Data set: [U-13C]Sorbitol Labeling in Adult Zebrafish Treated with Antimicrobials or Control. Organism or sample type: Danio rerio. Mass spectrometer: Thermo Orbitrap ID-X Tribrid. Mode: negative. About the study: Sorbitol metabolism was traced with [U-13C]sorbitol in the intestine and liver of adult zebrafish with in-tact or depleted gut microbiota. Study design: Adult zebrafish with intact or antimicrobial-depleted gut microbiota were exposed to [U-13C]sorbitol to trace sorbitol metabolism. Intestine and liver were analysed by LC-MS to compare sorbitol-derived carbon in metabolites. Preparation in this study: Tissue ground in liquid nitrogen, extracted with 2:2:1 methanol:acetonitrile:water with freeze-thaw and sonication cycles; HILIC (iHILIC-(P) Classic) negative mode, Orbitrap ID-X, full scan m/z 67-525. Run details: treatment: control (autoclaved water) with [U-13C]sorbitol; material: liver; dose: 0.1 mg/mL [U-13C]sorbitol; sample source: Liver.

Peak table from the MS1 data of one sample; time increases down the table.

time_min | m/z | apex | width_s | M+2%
1.50 | 277.144 | 1.0e4 | 3 | -
1.50 | 613.303 | 9.8e3 | 3 | -
1.50 | 409.236 | 9.3e3 | 3 | -
1.50 | 225.113 | 9.2e3 | 3 | -
1.50 | 496.267 | 9.0e3 | 2 | -
1.50 | 151.043 | 8.9e3 | 4 | -
1.50 | 203.092 | 8.9e3 | 4 | -
1.50 | 504.310 | 8.8e3 | 2 | -
1.50 | 595.289 | 8.8e3 | 3 | -
1.50 | 167.107 | 8.5e3 | 2 | -
1.50 | 245.139 | 8.4e3 | 4 | -
1.50 | 247.082 | 8.1e3 | 3 | -
1.50 | 221.082 | 7.7e3 | 3 | -
1.50 | 259.118 | 7.5e3 | 6 | -
1.50 | 261.134 | 7.5e3 | 4 | -
1.50 | 262.075 | 7.1e3 | 2 | -
1.50 | 303.145 | 7.0e3 | 3 | -
1.50 | 305.172 | 6.9e3 | 3 | -
1.50 | 540.366 | 6.4e3 | 3 | -
1.50 | 200.129 | 5.9e3 | 3 | -
1.50 | 245.103 | 5.9e3 | 5 | -
1.50 | 552.688 | 5.9e3 | 4 | -
1.50 | 167.071 | 5.8e3 | 5 | -
1.50 | 133.076 | 5.5e3 | 3 | -
1.50 | 305.160 | 5.5e3 | 2 | -
1.50 | 481.247 | 4.5e3 | 4 | -
1.50 | 538.352 | 4.4e3 | 3 | -
1.50 | 252.054 | 4.3e3 | 3 | -
1.50 | 178.051 | 4.2e3 | 5 | -
1.50 | 331.176 | 4.2e3 | 4 | -
1.50 | 287.150 | 4.2e3 | 4 | -
1.50 | 127.113 | 4.2e3 | 3 | -
1.50 | 231.087 | 4.2e3 | 4 | -
1.50 | 263.150 | 4.2e3 | 3 | -
1.50 | 433.236 | 4.1e3 | 4 | -
1.50 | 515.268 | 4.0e3 | 4 | -
1.50 | 113.024 | 3.6e3 | 5 | -
1.50 | 237.149 | 3.3e3 | 3 | -
1.50 | 271.118 | 3.2e3 | 8 | -
1.50 | 313.166 | 3.1e3 | 4 | -
1.51 | 143.071 | 8.3e4 | 5 | -
1.51 | 189.113 | 3.9e4 | 4 | -
1.51 | 173.082 | 3.9e4 | 6 | -
1.51 | 213.113 | 3.3e4 | 3 | -
1.51 | 175.097 | 2.9e4 | 4 | -
1.51 | 185.082 | 2.7e4 | 4 | -
1.51 | 155.071 | 2.5e4 | 4 | -
1.51 | 215.092 | 1.5e4 | 4 | -
1.51 | 101.061 | 1.3e4 | 4 | -
1.51 | 203.128 | 1.3e4 | 4 | -
1.51 | 197.081 | 1.3e4 | 4 | -
1.51 | 466.294 | 1.2e4 | 4 | -
1.51 | 397.187 | 1.1e4 | 3 | -
1.51 | 183.139 | 1.0e4 | 7 | -
1.51 | 205.108 | 8.8e3 | 3 | -
1.51 | 341.160 | 8.0e3 | 4 | -
1.51 | 87.045 | 6.6e3 | 4 | -
1.51 | 243.160 | 6.5e3 | 4 | -
1.51 | 372.166 | 6.4e3 | 4 | -
1.51 | 233.103 | 6.3e3 | 3 | -
1.51 | 127.076 | 6.0e3 | 3 | -
1.51 | 243.171 | 6.0e3 | 2 | -
1.51 | 219.124 | 5.7e3 | 3 | -
1.51 | 237.124 | 5.7e3 | 3 | -
1.51 | 125.900 | 5.6e3 | 4 | -
1.51 | 99.008 | 5.3e3 | 3 | -
1.51 | 228.033 | 4.9e3 | 2 | -
1.51 | 239.092 | 4.8e3 | 5 | -
1.51 | 317.160 | 4.2e3 | 6 | -
1.51 | 235.118 | 3.9e3 | 2 | -
1.51 | 170.082 | 3.7e3 | 4 | -
1.52 | 172.098 | 1.8e4 | 4 | -
1.52 | 199.061 | 1.5e4 | 5 | -
1.52 | 173.424 | 1.4e4 | 5 | -
1.52 | 154.087 | 9.5e3 | 3 | -
1.52 | 537.666 | 5.2e3 | 4 | -
1.52 | 530.302 | 5.2e3 | 6 | -
1.52 | 291.145 | 4.3e3 | 5 | -
1.53 | 131.071 | 3.1e4 | 17 | -
1.53 | 169.098 | 9.5e3 | 16 | -
1.53 | 78.959 | 4.5e3 | 6 | -
1.53 | 343.176 | 3.8e3 | 4 | -
1.53 | 356.103 | 3.6e3 | 4 | -
1.53 | 180.033 | 4.4e4 | 4 | -
1.53 | 189.077 | 6.0e3 | 4 | -
1.53 | 179.046 | 3.4e3 | 20 | -
1.54 | 174.957 | 3.2e4 | 8 | -
1.54 | 201.025 | 1.6e4 | 11 | -
1.54 | 234.080 | 1.2e4 | 4 | -
1.54 | 186.113 | 9.0e3 | 4 | -
1.54 | 101.025 | 4.8e3 | 5 | -
1.54 | 135.030 | 4.1e3 | 17 | -
1.54 | 153.056 | 3.4e3 | 6 | -
1.54 | 173.045 | 3.2e3 | 12 | -
1.55 | 101.061 | 7.5e3 | 3 | -
1.55 | 119.032 | 6.6e3 | 3 | -
1.55 | 161.082 | 5.9e3 | 10 | -
1.55 | 155.035 | 4.3e3 | 4 | -
1.56 | 132.868 | 4.3e3 | 18 | -
1.56 | 147.946 | 4.3e3 | 20 | -
1.56 | 115.041 | 4.2e3 | 4 | -
1.57 | 180.030 | 2.5e4 | 10 | -
1.57 | 96.970 | 1.8e4 | 8 | -
1.57 | 99.020 | 3.7e3 | 3 | -
1.57 | 114.936 | 3.4e3 | 5 | -
1.58 | 147.030 | 7.8e3 | 14 | -
1.58 | 125.900 | 7.2e3 | 4 | -
1.58 | 174.992 | 4.3e3 | 8 | -
1.59 | 103.040 | 4.7e4 | 18 | -
1.59 | 118.993 | 1.1e4 | 9 | -
1.59 | 98.025 | 4.2e3 | 4 | -
1.60 | 123.902 | 2.1e4 | 10 | -
1.60 | 218.008 | 3.3e3 | 5 | -
1.61 | 142.020 | 2.4e4 | 20 | -
1.61 | 122.025 | 3.3e3 | 19 | -
1.64 | 125.900 | 8.0e3 | 4 | -
1.64 | 142.051 | 4.1e3 | 19 | -
1.65 | 227.092 | 7.7e3 | 18 | -
1.65 | 141.019 | 6.3e3 | 2 | -
1.67 | 94.981 | 4.5e4 | 8 | -
1.67 | 82.041 | 5.3e3 | 19 | -
1.68 | 89.024 | 1.1e5 | 23 | -
1.68 | 75.009 | 1.1e4 | 8 | -
1.69 | 156.991 | 2.2e4 | 20 | -
1.69 | 83.025 | 1.3e4 | 15 | -
1.69 | 106.041 | 3.1e3 | 17 | -
1.70 | 119.032 | 4.9e3 | 9 | -
1.71 | 182.989 | 3.5e4 | 8 | -
1.71 | 87.009 | 1.0e4 | 19 | -
1.71 | 137.024 | 4.2e3 | 24 | -
1.71 | 88.004 | 3.4e3 | 9 | -
1.71 | 138.019 | 3.3e3 | 18 | -
1.71 | 125.035 | 3.2e3 | 20 | -
1.72 | 123.902 | 1.4e4 | 8 | -
1.72 | 116.072 | 9.4e3 | 26 | -
1.73 | 175.061 | 2.5e4 | 10 | -
1.73 | 68.996 | 1.2e4 | 26 | -
1.73 | 101.024 | 1.1e4 | 20 | -
1.74 | 185.009 | 2.2e4 | 15 | -
1.74 | 141.020 | 8.3e3 | 12 | -
1.76 | 88.040 | 7.1e3 | 16 | -
1.76 | 127.015 | 7.0e3 | 20 | -
1.77 | 146.966 | 5.8e3 | 7 | -
1.77 | 147.030 | 4.7e3 | 3 | -
1.77 | 124.040 | 3.7e3 | 27 | -
1.78 | 127.001 | 4.6e3 | 24 | -
1.79 | 141.020 | 7.1e3 | 10 | -
1.80 | 73.029 | 3.2e4 | 22 | -
1.81 | 130.087 | 2.0e4 | 26 | -
1.81 | 119.037 | 1.2e4 | 11 | -
1.83 | 239.130 | 4.2e3 | 16 | -
1.84 | 147.030 | 4.1e3 | 6 | -
1.85 | 199.171 | 4.1e3 | 7 | -
1.88 | 120.038 | 3.4e4 | 7 | -
1.88 | 568.362 | 3.5e3 | 16 | -
1.89 | 578.346 | 1.9e4 | 12 | -
1.89 | 626.346 | 8.8e3 | 11 | -
1.89 | 540.331 | 3.5e3 | 7 | -
1.90 | 581.366 | 7.6e3 | 7 | -
1.90 | 258.000 | 4.3e3 | 8 | -
1.90 | 552.331 | 3.3e3 | 10 | -
1.91 | 890.591 | 7.8e3 | 16 | -
1.91 | 173.083 | 4.0e3 | 4 | -
1.93 | 844.607 | 9.2e3 | 14 | -
1.93 | 282.254 | 4.2e3 | 5 | -
1.93 | 893.610 | 3.7e3 | 15 | -
1.93 | 83.025 | 3.3e3 | 9 | -
1.94 | 157.051 | 9.9e4 | 8 | -
1.94 | 156.991 | 2.0e4 | 25 | -
1.94 | 141.014 | 5.3e3 | 3 | -
1.94 | 143.991 | 4.5e3 | 9 | -
1.94 | 119.032 | 4.5e3 | 5 | -
1.95 | 141.019 | 1.1e4 | 9 | -
1.95 | 838.560 | 1.0e4 | 14 | -
1.95 | 842.591 | 6.7e3 | 14 | -
1.95 | 846.622 | 5.0e3 | 15 | -
1.95 | 102.057 | 3.1e3 | 5 | -
1.96 | 818.592 | 4.9e4 | 14 | 13
1.96 | 864.576 | 4.8e4 | 16 | 21
1.96 | 816.576 | 2.1e4 | 14 | -
1.96 | 76.970 | 1.1e4 | 7 | -
1.96 | 121.031 | 8.6e3 | 3 | -
1.96 | 888.576 | 7.0e3 | 12 | -
1.96 | 172.958 | 6.7e3 | 8 | -
1.97 | 78.959 | 5.0e4 | 10 | -
1.97 | 102.056 | 7.2e3 | 7 | -
1.97 | 792.577 | 5.9e3 | 7 | -
1.97 | 166.054 | 5.3e3 | 21 | -
1.97 | 111.020 | 3.3e3 | 7 | -
1.98 | 96.970 | 9.5e4 | 10 | -
1.98 | 156.001 | 2.3e4 | 21 | -
1.98 | 174.956 | 5.8e3 | 9 | -
1.98 | 223.019 | 4.6e3 | 15 | -
1.98 | 143.021 | 3.9e3 | 13 | -
1.98 | 105.019 | 3.8e3 | 12 | -
1.98 | 114.936 | 3.5e3 | 8 | -
1.98 | 232.979 | 3.3e3 | 8 | -
1.99 | 218.006 | 3.4e3 | 18 | -
2.00 | 531.324 | 1.3e4 | 11 | -
2.00 | 155.006 | 7.8e3 | 13 | -
2.00 | 892.607 | 6.6e3 | 16 | -
2.00 | 613.303 | 5.4e3 | 13 | -
2.00 | 891.595 | 5.1e3 | 15 | -
2.01 | 217.003 | 7.7e4 | 15 | -
2.01 | 270.102 | 3.6e4 | 22 | -
2.01 | 201.025 | 9.0e3 | 16 | -
2.01 | 531.270 | 4.7e3 | 15 | -
2.01 | 843.595 | 4.1e3 | 11 | -
2.01 | 156.006 | 3.8e3 | 8 | -
2.01 | 172.106 | 3.7e3 | 16 | -
2.02 | 132.923 | 4.5e3 | 14 | -
2.02 | 199.171 | 3.9e3 | 8 | -
2.03 | 143.035 | 3.8e4 | 11 | -
2.03 | 120.038 | 2.8e4 | 3 | -
2.03 | 119.037 | 1.8e4 | 5 | -
2.03 | 119.037 | 1.4e4 | 6 | -
2.03 | 88.004 | 5.3e3 | 2 | -
2.03 | 113.000 | 4.3e3 | 19 | -
2.03 | 87.004 | 3.2e3 | 12 | -
2.04 | 180.033 | 4.0e4 | 12 | -
2.04 | 169.098 | 1.0e4 | 16 | -
2.04 | 116.035 | 5.1e3 | 22 | -
2.04 | 87.009 | 4.8e3 | 6 | -
2.05 | 531.319 | 9.9e3 | 5 | -
2.05 | 129.092 | 7.9e3 | 24 | -
2.05 | 793.556 | 6.7e3 | 13 | -
2.05 | 481.246 | 6.1e3 | 10 | -
2.05 | 816.553 | 4.9e3 | 12 | -
2.05 | 99.020 | 3.9e3 | 9 | -
2.06 | 118.927 | 3.7e3 | 19 | -
2.06 | 109.040 | 3.6e3 | 15 | -
2.07 | 80.975 | 6.6e3 | 7 | -
2.07 | 116.930 | 4.6e3 | 16 | -
2.07 | 80.917 | 3.3e3 | 11 | -
2.07 | 78.919 | 3.2e3 | 14 | -
2.07 | 171.103 | 5.4e4 | 23 | -
2.07 | 121.031 | 1.2e4 | 9 | -
2.07 | 68.996 | 7.5e3 | 6 | -
2.07 | 156.004 | 6.4e3 | 7 | -
2.07 | 814.539 | 6.0e3 | 10 | -
2.07 | 241.217 | 5.6e3 | 28 | -
2.07 | 101.025 | 4.3e3 | 9 | -
2.07 | 271.105 | 3.4e3 | 21 | -
2.07 | 147.066 | 3.2e3 | 20 | -
2.08 | 788.524 | 5.9e4 | 12 | -
2.08 | 151.043 | 4.3e4 | 6 | -
2.08 | 156.998 | 1.3e4 | 22 | -
2.08 | 746.513 | 1.2e4 | 12 | 24
2.08 | 115.076 | 1.2e4 | 13 | -
2.08 | 167.071 | 5.3e3 | 11 | -
2.08 | 233.156 | 3.8e3 | 16 | -
2.08 | 242.966 | 3.7e3 | 13 | -
2.08 | 173.119 | 3.6e3 | 4 | -
2.08 | 129.093 | 3.2e3 | 4 | -
2.09 | 786.508 | 3.3e4 | 14 | -
2.09 | 256.236 | 1.8e4 | 28 | -
2.09 | 128.035 | 1.1e4 | 19 | -
2.09 | 87.003 | 4.4e3 | 16 | -
2.09 | 185.119 | 3.2e3 | 7 | -
2.09 | 127.040 | 3.1e3 | 18 | -
2.09 | 269.248 | 3.1e3 | 28 | -
2.10 | 154.998 | 4.2e3 | 4 | -
2.10 | 135.030 | 4.2e3 | 21 | -
2.11 | 776.524 | 1.6e4 | 12 | 16
2.11 | 744.555 | 9.7e3 | 11 | -
2.11 | 211.061 | 7.8e3 | 10 | -
2.11 | 804.554 | 3.4e3 | 11 | -
2.11 | 202.026 | 3.4e3 | 17 | -
2.12 | 242.177 | 4.4e3 | 5 | -
2.13 | 295.193 | 4.1e3 | 5 | -
2.14 | 531.324 | 8.5e3 | 3 | -
2.14 | 199.171 | 4.8e3 | 8 | -
2.14 | 180.033 | 3.7e4 | 3 | -
2.14 | 105.970 | 9.9e3 | 9 | -
2.14 | 135.945 | 9.9e3 | 17 | -
2.14 | 156.005 | 6.0e3 | 9 | -
2.14 | 191.107 | 5.7e3 | 26 | -
2.14 | 745.558 | 4.3e3 | 13 | -
2.14 | 137.940 | 4.2e3 | 6 | -
2.14 | 83.025 | 4.0e3 | 7 | -
2.15 | 283.265 | 9.3e4 | 27 | -
2.15 | 151.043 | 5.4e4 | 4 | -
2.15 | 88.004 | 8.9e3 | 17 | -
2.15 | 418.326 | 6.4e3 | 23 | -
2.15 | 185.010 | 4.8e3 | 4 | -
2.15 | 199.061 | 4.7e3 | 11 | -
2.15 | 123.980 | 4.3e3 | 18 | -
2.15 | 99.020 | 4.2e3 | 3 | -
2.15 | 389.164 | 3.8e3 | 19 | -
2.16 | 146.046 | 3.4e3 | 19 | -
2.17 | 179.046 | 2.0e4 | 13 | -
2.17 | 742.540 | 1.2e4 | 12 | -
2.17 | 717.527 | 1.1e4 | 10 | -
2.18 | 715.512 | 5.4e3 | 8 | -
2.18 | 125.036 | 3.4e3 | 5 | -
2.19 | 740.523 | 6.7e3 | 12 | -
2.19 | 118.993 | 6.7e3 | 6 | -
2.19 | 169.017 | 5.5e3 | 19 | -
2.19 | 141.014 | 4.1e3 | 7 | -
2.19 | 101.025 | 3.4e3 | 4 | -
2.19 | 240.971 | 3.1e3 | 4 | -
2.20 | 265.149 | 5.4e3 | 5 | -
2.20 | 185.083 | 4.5e3 | 6 | -
2.20 | 116.931 | 3.6e3 | 11 | -
2.21 | 151.043 | 5.7e4 | 8 | -
2.21 | 714.509 | 1.3e4 | 9 | -
2.21 | 183.102 | 9.3e3 | 16 | -
2.21 | 205.036 | 7.6e3 | 4 | -
2.21 | 100.934 | 5.6e3 | 5 | -
2.21 | 141.021 | 5.5e3 | 3 | -
2.21 | 116.072 | 4.3e3 | 3 | -
2.21 | 125.035 | 4.1e3 | 12 | -
2.22 | 871.691 | 8.1e3 | 8 | -
2.22 | 241.146 | 4.8e3 | 5 | -
2.22 | 379.252 | 4.7e3 | 19 | -
2.22 | 236.098 | 3.1e3 | 3 | -
2.23 | 716.524 | 2.3e4 | 10 | -
2.24 | 417.322 | 2.5e4 | 24 | -
2.24 | 307.166 | 4.9e3 | 18 | -
2.24 | 441.224 | 7.7e3 | 28 | -
2.24 | 351.221 | 6.8e3 | 17 | -
2.24 | 187.109 | 3.1e3 | 5 | -
2.25 | 747.479 | 6.2e4 | 4 | -
2.25 | 389.291 | 2.4e4 | 25 | -
2.25 | 746.472 | 9.6e3 | 4 | -
2.25 | 396.348 | 9.0e3 | 22 | -
2.25 | 352.213 | 8.2e3 | 29 | -
2.25 | 193.083 | 7.7e3 | 4 | -
2.25 | 799.597 | 5.3e3 | 3 | -
2.25 | 240.969 | 4.9e3 | 20 | -
2.25 | 733.966 | 3.6e3 | 2 | -
2.26 | 748.486 | 1.0e5 | 3 | -
2.26 | 736.488 | 9.9e4 | 3 | -
2.26 | 761.582 | 7.8e4 | 3 | 9
2.26 | 761.495 | 3.6e4 | 4 | -
2.26 | 734.472 | 2.3e4 | 3 | -
2.26 | 760.489 | 1.9e4 | 4 | -
2.26 | 177.092 | 1.0e4 | 3 | -
2.26 | 759.478 | 4.5e3 | 5 | -
2.26 | 285.134 | 3.4e3 | 3 | -
2.27 | 751.509 | 4.8e4 | 2 | -
2.27 | 735.479 | 4.6e4 | 3 | -
2.27 | 722.471 | 3.7e4 | 3 | -
2.27 | 711.981 | 3.0e4 | 2 | -
2.27 | 753.019 | 1.1e4 | 2 | -
2.27 | 721.463 | 8.0e3 | 2 | -
2.27 | 709.463 | 5.8e3 | 2 | -
2.27 | 718.989 | 5.0e3 | 2 | -
2.27 | 717.981 | 4.8e3 | 2 | -
2.27 | 341.270 | 3.8e3 | 20 | -
2.29 | 833.518 | 1.1e5 | 3 | -
2.29 | 325.184 | 9.7e4 | 3 | -
2.29 | 861.548 | 9.7e4 | 2 | -
2.29 | 907.534 | 9.5e4 | 2 | -
2.29 | 911.564 | 8.6e4 | 2 | -
2.29 | 871.533 | 7.0e4 | 2 | -
2.29 | 869.518 | 6.3e4 | 3 | -
2.29 | 513.288 | 6.0e4 | 3 | -
2.29 | 297.153 | 5.3e4 | 3 | -
2.29 | 339.200 | 4.9e4 | 3 | -
2.29 | 832.514 | 4.9e4 | 3 | -
2.29 | 820.513 | 4.0e4 | 3 | -
2.29 | 154.087 | 3.7e4 | 3 | -
2.29 | 196.025 | 3.6e4 | 3 | -
2.29 | 899.563 | 3.5e4 | 3 | -
2.29 | 514.285 | 3.4e4 | 23 | -
2.29 | 501.289 | 3.3e4 | 3 | -
2.29 | 117.928 | 3.2e4 | 3 | -
2.29 | 238.108 | 3.2e4 | 3 | -
2.29 | 499.274 | 3.0e4 | 2 | -
2.29 | 356.171 | 3.0e4 | 3 | -
2.29 | 99.009 | 2.7e4 | 4 | -
2.29 | 146.025 | 1.6e4 | 5 | -
2.29 | 211.097 | 1.4e4 | 3 | -
2.29 | 79.956 | 1.1e4 | 3 | -
2.29 | 132.825 | 1.0e5 | 2 | -
2.29 | 68.996 | 9.9e4 | 3 | -
2.29 | 545.315 | 7.3e4 | 2 | -
2.29 | 905.518 | 5.3e4 | 3 | -
2.29 | 248.973 | 4.5e4 | 3 | -
2.29 | 143.035 | 4.2e4 | 3 | -
2.29 | 243.009 | 4.2e4 | 3 | -
2.29 | 483.116 | 4.0e4 | 2 | -
2.29 | 227.128 | 3.2e4 | 3 | -
2.29 | 481.237 | 3.0e4 | 2 | -
2.29 | 705.316 | 2.9e4 | 2 | -
2.29 | 527.267 | 2.8e4 | 3 | -
2.29 | 285.126 | 2.6e4 | 2 | -
2.29 | 213.964 | 2.3e4 | 2 | -
2.29 | 202.079 | 2.1e4 | 4 | -
2.29 | 284.267 | 2.1e4 | 20 | -
2.29 | 409.236 | 2.0e4 | 3 | -
2.29 | 98.171 | 1.9e4 | 3 | -
2.29 | 147.030 | 1.8e4 | 4 | -
2.29 | 265.148 | 1.8e4 | 3 | -
2.29 | 215.092 | 1.7e4 | 2 | -
2.29 | 243.087 | 1.7e4 | 3 | -
2.29 | 530.912 | 1.7e4 | 2 | -
2.29 | 134.865 | 1.4e4 | 3 | -
2.30 | 173.118 | 1.0e5 | 2 | -
